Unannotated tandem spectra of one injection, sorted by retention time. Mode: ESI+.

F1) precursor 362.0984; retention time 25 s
85.028;18%
127.039;60%
145.050;20%
158.999;13%
163.063;20%
177.004;12%
185.038;19%
189.007;25%
191.043;15%
195.014;11%
200.048;29%
203.053;100%
209.051;11%
219.020;17%
261.029;25%
279.041;32%
280.041;12%

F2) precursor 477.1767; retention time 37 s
128.003;3%
146.012;4%
164.023;5%
181.072;14%
218.071;8%
236.081;13%
258.068;21%
259.066;3%
276.077;100%
277.078;12%
294.087;33%
295.092;4%
415.058;5%
429.157;4%
459.166;7%
477.177;24%

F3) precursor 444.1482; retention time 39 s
134.020;13%
181.073;4%
190.008;4%
216.061;4%
246.072;13%
264.083;100%
265.085;10%
273.052;4%

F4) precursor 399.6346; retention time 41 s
138.067;6%
146.014;9%
164.025;6%
181.073;100%
182.035;5%
182.076;8%
218.071;7%
223.104;4%
236.081;12%
246.067;4%
255.042;6%
258.068;9%
273.051;13%
276.077;49%
277.079;6%
294.087;19%

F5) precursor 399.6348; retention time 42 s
137.083;4%
138.067;7%
146.015;7%
163.063;4%
164.025;6%
181.073;100%
182.035;7%
182.077;13%
218.071;8%
223.105;6%
236.081;7%
246.065;4%
255.041;10%
258.069;10%
273.052;18%
276.076;41%
277.082;4%
294.088;16%

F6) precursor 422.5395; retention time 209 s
112.994;14%
131.004;52%
149.013;100%
163.037;14%
167.028;22%
233.035;14%
246.110;13%
393.970;13%

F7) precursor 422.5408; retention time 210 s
131.001;100%
149.013;96%
167.022;71%
202.110;59%

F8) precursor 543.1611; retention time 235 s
146.061;100%
147.065;11%
174.056;31%
175.059;4%
192.066;18%
246.077;3%
318.099;5%

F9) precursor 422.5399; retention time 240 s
98.978;19%
131.002;41%
135.000;25%
149.014;100%
167.025;49%

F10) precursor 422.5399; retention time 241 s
98.976;30%
131.003;100%
149.015;65%
167.025;65%

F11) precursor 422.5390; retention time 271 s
131.003;100%
149.012;80%
167.028;84%
271.057;53%
273.077;19%
393.969;23%

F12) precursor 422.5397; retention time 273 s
98.978;22%
131.002;100%
149.013;83%
153.002;21%
167.023;45%
271.060;38%
331.950;18%

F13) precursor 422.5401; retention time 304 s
131.003;100%
149.013;65%
167.025;40%
415.975;16%

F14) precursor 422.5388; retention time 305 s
131.001;73%
149.014;100%
167.023;45%
169.024;15%
277.005;16%

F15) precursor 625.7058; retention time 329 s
80.056;5%
89.060;16%
102.069;12%
124.082;14%
133.087;38%
134.090;3%
144.078;12%
146.094;10%
155.100;4%
166.090;9%
168.107;4%
177.113;22%
188.105;6%
221.139;5%
393.973;4%
413.978;3%
455.991;4%
475.993;4%
477.988;7%
540.004;14%
541.007;8%
558.018;6%
559.017;3%
622.028;100%
623.031;73%
624.033;17%

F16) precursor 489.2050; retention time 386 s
131.003;16%
149.013;28%
167.025;10%
190.953;4%
228.971;33%
229.973;4%
246.981;100%
247.986;5%
248.979;5%
264.990;18%
311.128;5%
341.134;5%
359.140;4%
397.157;43%
398.158;13%
399.161;5%
415.168;62%
416.171;15%
417.162;7%
431.215;3%
433.184;6%

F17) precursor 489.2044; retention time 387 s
131.002;14%
149.014;33%
167.025;24%
172.946;3%
228.970;31%
246.981;100%
248.980;10%
264.991;22%
266.985;3%
311.128;4%
341.131;5%
397.160;46%
398.161;8%
399.165;4%
415.169;52%
416.171;14%
417.170;6%
433.171;3%

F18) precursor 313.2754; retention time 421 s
104.109;29%
105.035;24%
112.993;10%
125.003;18%
131.003;53%
139.029;10%
148.035;10%
149.014;38%
149.062;32%
167.024;22%
180.956;15%
184.073;100%
198.971;24%
210.968;13%
216.981;17%
228.981;18%
240.096;10%
244.027;9%
277.154;10%

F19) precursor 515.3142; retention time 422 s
86.098;5%
104.108;49%
146.982;16%
184.073;4%
313.274;25%
314.277;4%
449.195;4%
459.250;100%
460.252;16%
478.328;10%
515.316;7%

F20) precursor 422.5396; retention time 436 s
131.002;100%
149.013;81%
167.024;74%
297.488;31%
318.491;31%

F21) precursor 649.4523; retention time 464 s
177.113;2%
337.107;4%
346.274;11%
649.449;100%

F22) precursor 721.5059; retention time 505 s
133.090;3%
721.506;100%

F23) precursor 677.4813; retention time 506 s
184.076;2%
337.106;2%
677.479;100%

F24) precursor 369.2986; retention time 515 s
311.296;40%
312.296;7%
369.299;100%

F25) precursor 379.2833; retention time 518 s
131.002;6%
149.015;9%
321.213;7%
322.215;5%
325.203;5%
339.217;30%
340.228;12%
357.230;11%
379.282;100%

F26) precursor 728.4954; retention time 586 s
184.075;12%
337.105;20%
389.256;3%
413.262;3%
505.337;3%
563.379;4%
589.484;3%
728.496;100%

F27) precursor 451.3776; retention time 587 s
449.211;5%
451.377;100%

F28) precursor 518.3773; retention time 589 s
249.075;5%
305.134;22%
361.195;100%
362.197;31%
363.201;8%
417.257;54%
418.257;22%
473.317;13%
474.323;12%
515.538;6%

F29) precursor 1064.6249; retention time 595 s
152.072;5%
220.038;15%
250.049;4%
466.135;9%
599.503;100%
600.508;46%
601.513;9%
818.532;18%
819.535;11%
820.539;3%
848.543;4%
1064.624;8%

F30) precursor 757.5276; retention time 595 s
184.074;100%
185.074;5%
757.517;46%

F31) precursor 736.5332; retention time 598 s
117.091;1%
157.123;1%
164.010;1%
175.133;1%
184.076;1%
365.114;1%
482.315;1%
483.320;1%
556.473;1%
592.510;1%
599.500;1%
601.520;1%
619.475;1%
733.443;1%
736.534;100%

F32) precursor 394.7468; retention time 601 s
184.075;100%
264.271;42%
265.274;24%

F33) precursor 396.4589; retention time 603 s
184.075;20%
236.240;5%
264.267;13%
396.456;100%

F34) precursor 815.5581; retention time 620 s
117.089;3%
124.999;2%
184.074;69%
185.076;5%
186.126;3%
313.204;2%
389.254;2%
447.294;3%
563.384;2%
621.421;4%
647.487;4%
648.497;2%
679.464;2%
737.498;2%
795.532;2%
813.515;5%
813.689;2%
815.559;100%

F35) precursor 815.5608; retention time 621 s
117.091;2%
157.109;4%
184.074;78%
185.076;4%
389.257;2%
447.296;4%
505.334;5%
563.383;4%
621.425;2%
679.449;3%
815.560;100%

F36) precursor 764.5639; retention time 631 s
184.073;10%
623.516;3%
624.518;3%
764.565;100%

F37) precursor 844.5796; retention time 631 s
117.092;2%
157.107;5%
175.138;2%
177.123;1%
184.077;1%
186.125;2%
233.175;2%
250.051;3%
389.248;3%
447.292;4%
505.337;3%
563.368;3%
621.423;4%
679.463;3%
737.503;2%
738.509;1%
796.546;1%
844.579;100%

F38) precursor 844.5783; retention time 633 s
115.077;2%
117.092;3%
157.101;1%
186.124;4%
215.144;2%
233.180;2%
273.184;2%
291.216;1%
389.251;5%
447.292;4%
505.339;3%
563.381;2%
621.414;3%
622.418;3%
679.453;3%
737.505;3%
795.540;2%
842.595;2%
844.580;100%

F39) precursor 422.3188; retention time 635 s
121.103;8%
133.066;11%
151.076;4%
165.093;10%
175.078;7%
177.095;4%
180.993;4%
189.094;9%
190.097;6%
202.098;4%
203.107;16%
204.115;6%
205.117;4%
215.106;7%
217.124;15%
218.133;11%
227.106;4%
229.122;9%
243.140;4%
255.137;4%
257.157;6%
271.172;6%
285.189;6%
298.194;4%
379.272;12%
407.288;6%
408.301;5%
422.319;100%

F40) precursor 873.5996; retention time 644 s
115.079;3%
117.093;3%
156.102;2%
157.106;2%
215.145;2%
291.214;1%
389.256;3%
447.284;4%
505.327;4%
506.349;2%
563.375;3%
575.501;2%
621.426;3%
622.432;2%
679.456;4%
737.499;3%
795.545;2%
853.584;2%
873.600;100%

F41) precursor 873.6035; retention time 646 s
99.081;2%
117.093;2%
175.134;2%
186.126;2%
244.168;3%
389.251;2%
447.295;5%
505.339;2%
506.339;1%
563.375;3%
575.511;3%
621.420;4%
679.457;3%
737.504;3%
738.508;2%
795.551;1%
853.592;1%
873.603;100%

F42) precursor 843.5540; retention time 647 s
200.124;5%
206.142;2%
258.167;3%
359.209;2%
417.250;4%
475.288;3%
533.340;5%
534.333;3%
591.364;4%
649.425;3%
707.451;3%
708.459;3%
765.494;2%
820.534;3%
821.047;3%
821.565;3%
841.076;3%
841.573;4%
843.552;100%

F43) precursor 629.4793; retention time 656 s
277.216;5%
317.210;20%
373.234;7%
629.473;100%

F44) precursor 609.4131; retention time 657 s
147.119;4%
277.215;8%
313.277;11%
337.281;4%
351.249;5%
563.381;6%
575.493;7%
589.476;3%
607.504;5%
609.412;100%

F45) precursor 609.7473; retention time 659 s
121.099;3%
277.214;4%
282.279;2%
313.273;7%
337.278;4%
389.255;4%
438.284;3%
438.780;3%
447.292;4%
505.333;7%
575.502;4%
589.484;3%
606.474;3%
607.484;3%
609.746;100%

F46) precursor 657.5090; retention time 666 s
319.224;2%
321.243;3%
609.399;2%
655.426;3%
655.491;9%
657.505;100%

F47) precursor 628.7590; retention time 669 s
99.079;3%
313.275;11%
319.227;6%
409.268;4%
447.294;6%
467.302;3%
496.826;3%
505.338;4%
563.376;4%
621.427;3%
625.303;3%
628.760;100%

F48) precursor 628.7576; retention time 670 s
279.232;2%
313.199;2%
313.273;6%
319.221;10%
353.264;3%
375.250;7%
380.742;3%
389.258;4%
409.271;3%
438.785;3%
496.330;4%
505.341;4%
525.343;2%
525.847;3%
563.370;4%
621.417;2%
625.038;3%
628.759;100%

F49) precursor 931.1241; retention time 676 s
87.044;3%
99.082;2%
200.124;2%
203.128;3%
233.180;3%
273.185;2%
417.246;4%
475.290;3%
533.329;4%
534.329;3%
563.376;2%
577.520;5%
578.517;3%
591.371;4%
599.502;2%
605.546;3%
649.409;5%
650.414;2%
707.455;4%
762.502;4%
765.487;3%
766.499;2%
823.534;4%
881.598;2%
928.141;3%
928.647;4%
929.150;4%
931.120;100%

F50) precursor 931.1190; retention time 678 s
87.045;3%
99.077;3%
157.130;3%
175.139;2%
319.219;3%
359.202;3%
417.249;3%
475.289;5%
533.338;3%
577.515;2%
579.539;3%
591.378;7%
605.505;2%
605.547;3%
606.545;3%
649.421;4%
707.444;4%
762.505;3%
765.501;3%
823.526;3%
928.140;4%
928.646;4%
929.161;2%
931.119;100%

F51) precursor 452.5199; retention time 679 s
187.037;10%
452.523;100%

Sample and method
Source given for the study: food metagenome
MS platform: maXis
Extract: ethanol-water
Method: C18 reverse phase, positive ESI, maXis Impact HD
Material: food
Project: GFOP - Food - Plate1-26;28
Tags: Food, Global FoodOmics, GFOP, Beverage
MassIVE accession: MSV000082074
